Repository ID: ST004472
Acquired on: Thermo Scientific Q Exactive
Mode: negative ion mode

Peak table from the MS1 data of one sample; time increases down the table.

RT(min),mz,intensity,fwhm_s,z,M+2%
12.45,285.001,1.5e5,16,-,-
12.45,245.043,1.0e5,9,-,-
12.45,392.141,6.1e4,7,-,-
12.45,346.116,5.6e4,9,-,-
12.45,118.030,4.5e4,74,-,-
12.47,135.045,2.1e5,166,-,-
12.47,116.972,1.4e5,53,-,-
12.47,248.198,6.0e4,17,-,-
12.50,112.985,1.2e5,100,-,-
12.50,326.049,4.4e4,20,-,-
12.50,173.082,4.2e4,14,-,-
12.52,234.048,1.7e5,20,-,-
12.52,236.045,6.3e4,20,-,-
12.52,109.041,5.3e4,139,-,-
12.52,368.096,5.2e4,14,-,-
12.54,247.949,4.9e4,6,-,-
12.57,135.971,1.7e5,100,-,-
12.57,219.037,1.2e5,20,-,-
12.57,91.031,8.3e4,7,-,-
12.57,220.949,5.9e4,9,-,-
12.59,261.067,2.8e5,22,-,-
12.59,148.906,8.5e4,26,-,-
12.59,192.958,6.6e4,54,-,-
12.62,246.056,1.1e5,17,-,-
12.62,233.053,4.5e4,22,-,-
12.62,173.957,4.4e4,10,-,-
12.67,155.874,4.5e4,45,-,-
12.67,221.104,4.2e4,41,-,-
12.69,118.969,4.9e4,53,-,-
12.74,96.977,5.4e4,53,-,-
12.74,240.964,5.1e4,38,-,-
12.76,119.947,7.9e4,41,-,-
12.76,173.957,4.2e4,9,-,-
12.84,210.931,7.5e4,78,-,-
12.86,359.125,3.5e5,13,1,-
12.86,381.107,5.4e4,15,-,-
12.89,301.135,6.8e4,10,-,-
12.91,197.054,9.7e4,10,-,-
12.91,97.041,9.3e4,10,-,-
12.91,200.029,6.9e4,9,-,-
